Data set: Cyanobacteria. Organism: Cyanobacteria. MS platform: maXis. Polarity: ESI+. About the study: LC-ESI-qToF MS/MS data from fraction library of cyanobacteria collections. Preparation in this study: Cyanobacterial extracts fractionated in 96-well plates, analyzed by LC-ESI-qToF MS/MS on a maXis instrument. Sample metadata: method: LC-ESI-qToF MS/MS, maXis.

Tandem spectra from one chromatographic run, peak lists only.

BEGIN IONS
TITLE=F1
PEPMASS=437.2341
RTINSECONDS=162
437.2363 100
435.2529 8
423.0866 12
419.3736 8
411.2013 9
401.1577 12
380.8214 9
375.0758 9
374.2552 11
370.9973 9
370.8364 8
364.0837 8
363.1615 10
361.0860 13
360.9196 9
309.9155 9
282.9063 13
280.9601 9
241.0144 8
214.9151 8
190.9596 8
139.0760 8
END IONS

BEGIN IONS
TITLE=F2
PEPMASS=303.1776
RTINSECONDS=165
303.1776 100
301.1214 13
300.7730 7
284.0923 7
283.7827 6
280.8699 6
267.8950 6
261.0561 6
241.0730 7
226.0195 6
225.0093 8
223.9466 8
212.8659 6
202.1699 6
195.0988 6
170.0787 6
163.0896 7
162.9741 10
157.0903 6
153.0502 6
119.0970 6
111.0431 6
END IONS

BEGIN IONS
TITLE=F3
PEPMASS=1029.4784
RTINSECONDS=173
1029.4742 100
1015.4799 8
1011.4592 11
954.7571 9
941.4332 11
930.2138 9
785.3143 8
658.2255 9
597.2385 8
588.2502 8
558.6559 8
456.6953 8
422.2068 11
323.2260 9
301.1356 9
254.1438 9
237.0971 10
235.1368 8
224.0997 10
209.1250 14
181.1291 17
154.0309 9
END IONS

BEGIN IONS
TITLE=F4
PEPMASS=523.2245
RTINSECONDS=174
518.7151 31
518.2235 71
517.7206 52
517.2206 100
516.7294 27
509.7061 13
508.7093 19
504.2216 24
503.2270 35
496.2256 11
494.7101 19
478.1299 10
383.2213 10
382.7167 24
368.7216 27
244.0164 31
242.0178 51
200.1125 14
199.1062 58
181.1332 24
171.1136 14
136.1085 9
END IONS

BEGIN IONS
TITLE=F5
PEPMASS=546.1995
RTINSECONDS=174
546.1999 100
538.7223 11
538.1977 14
531.2557 14
526.9901 11
505.6716 16
491.2751 12
478.1504 16
434.1679 15
394.1369 11
391.1240 11
368.0713 21
366.0674 13
295.1196 17
282.1164 19
274.1070 11
248.0979 18
244.0174 18
242.0162 18
225.0955 18
199.1093 22
198.9736 19
END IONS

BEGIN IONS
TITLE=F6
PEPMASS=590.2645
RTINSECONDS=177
581.7489 27
581.2416 84
580.7418 100
580.2476 78
579.7443 82
575.5025 18
566.7438 25
566.2517 26
554.1917 34
553.6881 19
553.1868 18
552.6694 19
550.2065 27
549.2012 20
548.6982 18
349.1526 18
313.2787 18
244.0161 42
242.0184 49
199.1067 67
186.1464 28
171.1080 29
END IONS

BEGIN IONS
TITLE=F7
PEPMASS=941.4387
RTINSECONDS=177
941.4357 100
929.4976 6
895.4058 6
867.3234 7
843.3776 7
825.3353 6
810.1254 8
807.5613 6
784.7622 6
754.7308 7
738.0926 6
667.1698 7
665.2840 6
611.6432 8
559.2609 9
540.6550 6
534.1910 6
526.1669 7
448.3085 7
359.1521 6
244.0207 9
221.1213 6
END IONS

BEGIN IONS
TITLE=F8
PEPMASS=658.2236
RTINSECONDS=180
658.2244 100
656.2891 21
621.2503 31
619.2461 15
618.2342 29
617.7465 17
617.2458 16
613.2343 16
612.7445 13
611.7499 20
610.2418 20
609.7263 15
608.7324 30
601.7469 25
600.7585 19
600.2568 22
594.7411 16
551.1896 16
523.2084 13
410.1888 15
367.0956 13
325.1341 13
END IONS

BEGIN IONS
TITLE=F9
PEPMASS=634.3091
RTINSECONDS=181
634.3036 26
619.3072 45
618.3011 53
617.3013 66
616.2963 100
590.7678 14
590.2643 20
589.7702 15
589.2652 34
548.2919 20
282.1093 13
280.1072 23
269.1442 20
264.1636 19
244.1331 24
226.0447 26
224.0482 24
188.0708 12
184.0973 26
173.0349 14
142.0562 16
140.0671 15
END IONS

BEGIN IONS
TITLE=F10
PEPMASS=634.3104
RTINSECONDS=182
634.3108 23
619.2949 15
618.2982 46
617.3038 34
616.2989 100
586.4609 8
584.2674 9
465.2538 9
415.1983 8
282.1038 14
281.1181 7
280.1099 12
264.1580 15
245.1415 7
244.1349 16
243.1306 7
229.0999 7
226.0425 17
225.0529 7
224.0465 34
190.0841 7
184.1003 8
END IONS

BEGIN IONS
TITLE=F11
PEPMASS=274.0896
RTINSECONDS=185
274.0900 10
258.1131 12
241.1124 6
240.1109 31
239.1138 5
238.1123 100
230.1263 6
149.1313 10
143.0623 4
140.0693 4
108.9627 5
107.0851 4
END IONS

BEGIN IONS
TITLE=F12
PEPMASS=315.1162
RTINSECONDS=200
315.1156 51
281.1361 29
280.1424 13
279.1387 100
END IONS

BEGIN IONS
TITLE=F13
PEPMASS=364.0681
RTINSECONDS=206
362.1447 7
362.0607 100
345.0294 6
326.0873 21
324.0727 9
286.3214 8
269.0742 6
258.1254 6
246.0584 6
207.0352 6
191.0284 6
179.0237 7
175.0172 7
162.9880 8
158.0920 7
143.0416 10
140.0353 6
139.0327 10
136.9729 9
110.9548 13
105.0706 13
90.9601 6
END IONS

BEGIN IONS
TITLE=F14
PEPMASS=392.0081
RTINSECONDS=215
392.0085 100
390.0125 59
359.0705 32
358.0660 66
356.0295 99
355.0475 35
354.0305 39
333.2062 31
235.1521 26
229.0769 36
202.0568 40
170.1047 24
167.0851 27
165.0490 33
151.0273 36
140.0387 25
139.0595 27
137.1324 25
137.0182 25
125.0181 43
103.0523 55
94.0675 75
END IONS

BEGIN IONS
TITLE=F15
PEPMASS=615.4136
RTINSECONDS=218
615.4099 74
613.3528 13
600.4142 9
598.4001 10
597.4047 38
579.3979 11
569.2360 10
471.2998 9
462.3056 9
345.1931 14
328.1880 10
328.1050 12
327.1871 75
324.1037 12
318.6802 10
311.2148 19
310.1782 26
309.1726 100
291.1613 14
185.1112 8
131.0941 9
120.0809 10
END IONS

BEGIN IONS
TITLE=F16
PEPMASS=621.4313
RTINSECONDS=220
335.2151 7
334.2048 18
333.2014 100
316.1948 11
315.1904 38
END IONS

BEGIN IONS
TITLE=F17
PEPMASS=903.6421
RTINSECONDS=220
617.4180 11
616.4163 36
615.4130 100
599.4070 5
598.4084 12
597.4025 28
580.3958 17
579.3920 37
561.3793 7
345.1930 13
328.1905 9
327.1834 30
309.1738 29
END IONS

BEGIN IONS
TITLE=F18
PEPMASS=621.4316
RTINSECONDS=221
334.2042 21
333.2011 100
316.1956 9
315.1908 32
END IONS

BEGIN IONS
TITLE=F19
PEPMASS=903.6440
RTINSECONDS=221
617.4211 9
616.4147 36
615.4140 100
599.4082 4
598.4033 12
597.4027 27
581.3983 5
580.3969 11
579.3915 41
561.3795 9
345.1924 8
328.1870 5
327.1833 25
310.1794 5
309.1724 33
END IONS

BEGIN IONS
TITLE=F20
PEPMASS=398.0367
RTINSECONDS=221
398.0382 56
396.2288 11
396.0410 76
396.0068 18
362.0591 59
361.0650 39
360.0670 100
358.0690 16
339.1725 11
322.0891 12
319.0496 9
290.1919 10
273.1060 11
262.0539 10
222.0012 10
197.1223 9
193.1024 11
167.0452 10
162.9915 11
161.9858 10
117.0318 14
105.0711 26
END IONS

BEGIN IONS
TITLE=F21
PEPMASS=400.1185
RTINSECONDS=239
400.1204 100
398.1201 87
398.0524 43
398.0146 67
397.1397 70
397.0249 17
364.0751 46
364.0388 16
363.0759 19
363.0455 18
362.0404 77
361.1635 23
361.0490 22
360.0469 89
359.0464 17
221.0562 13
175.0092 15
155.0464 16
139.0855 17
139.0285 18
127.1545 14
94.0651 27
END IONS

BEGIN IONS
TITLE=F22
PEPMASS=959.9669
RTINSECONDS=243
959.9649 100
957.9916 8
956.0110 10
899.6337 9
889.8467 8
887.6454 10
885.5121 8
858.4493 8
837.6485 8
797.9082 10
754.2502 8
664.1612 8
618.1581 8
481.1688 9
440.8518 8
313.1548 9
301.1046 12
270.0919 8
269.9622 10
187.1259 9
135.0012 10
133.9857 8
END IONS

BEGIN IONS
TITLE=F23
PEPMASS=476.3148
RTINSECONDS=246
476.3163 100
474.2829 14
474.1079 13
474.0446 12
473.2649 15
459.3072 13
458.3858 10
458.3019 12
440.0626 10
432.0127 9
407.2278 9
402.2389 10
398.0587 10
393.1541 9
381.1208 10
335.9185 9
302.0310 11
223.0643 9
222.0883 13
165.0424 10
163.1456 12
111.0893 9
END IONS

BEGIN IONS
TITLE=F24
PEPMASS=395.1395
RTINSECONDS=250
395.1421 100
393.2166 17
370.6600 7
363.1879 8
363.1273 7
361.2145 9
361.1616 23
360.1657 17
360.1109 7
359.1653 59
355.0978 7
341.0187 7
334.2242 7
307.0774 7
300.3728 7
262.0346 7
183.0670 7
171.1133 7
166.0923 8
149.1376 9
141.0521 7
139.0853 54
END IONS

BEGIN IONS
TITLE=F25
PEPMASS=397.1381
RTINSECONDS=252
397.1395 100
395.1408 58
378.1656 6
361.2600 6
361.1595 33
360.2091 6
360.1695 8
360.0572 12
359.1615 41
359.0787 6
357.0432 8
338.9124 7
335.9402 6
239.9804 6
209.9606 6
178.9542 6
140.0949 6
139.0874 33
132.0826 6
110.9592 6
105.1076 6
95.0617 6
END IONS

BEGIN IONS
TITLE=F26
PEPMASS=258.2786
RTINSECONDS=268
258.2812 100
256.2688 7
241.9980 8
240.2698 14
240.1285 7
225.1558 9
224.2101 8
223.8824 7
216.9791 7
208.1822 7
205.9827 7
199.9744 8
197.9840 7
179.9646 15
178.9889 8
177.0134 7
165.1651 7
162.9694 11
155.9214 9
135.1202 10
110.9781 9
101.9486 9
END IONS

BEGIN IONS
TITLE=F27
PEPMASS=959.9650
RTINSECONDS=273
959.9674 100
938.2862 8
904.8102 8
902.6563 8
889.8818 7
869.8984 8
855.8849 8
783.4136 8
767.3202 9
753.7306 7
751.3557 8
750.8320 8
720.1436 7
697.4714 7
601.3554 8
488.2845 8
473.9228 8
325.2688 8
226.9464 12
199.0943 9
158.0158 8
152.9410 7
END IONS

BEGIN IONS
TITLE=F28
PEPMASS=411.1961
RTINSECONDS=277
411.1960 100
409.2633 15
409.1775 11
407.1472 7
399.2903 11
371.1634 11
350.8203 7
350.1161 7
349.8704 8
319.3911 7
282.9250 7
237.1554 6
220.9320 7
206.8061 7
193.1633 6
165.0628 8
157.0849 6
156.0309 12
140.0188 8
139.0870 32
138.0171 7
119.0907 7
END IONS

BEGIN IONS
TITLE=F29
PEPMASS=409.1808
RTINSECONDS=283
409.1786 100
407.1639 11
375.0985 6
371.1795 7
370.0013 5
362.2404 6
350.1162 6
339.2459 6
339.2166 7
330.6753 7
329.8868 6
327.1381 7
265.1593 6
257.1064 5
219.8831 7
159.1161 16
158.0784 6
143.0875 6
139.0848 30
128.8953 7
122.0594 10
106.0770 8
END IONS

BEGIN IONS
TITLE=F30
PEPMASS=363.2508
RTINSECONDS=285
363.2519 100
361.2357 8
361.0590 6
345.2411 11
343.2386 6
319.2308 5
317.2062 30
299.1951 8
295.1938 5
289.9412 5
286.3089 11
285.0750 5
259.1143 5
255.8092 7
255.1316 5
237.2259 5
207.0036 6
183.0805 5
158.9656 5
155.0899 6
140.0353 5
114.8951 5
END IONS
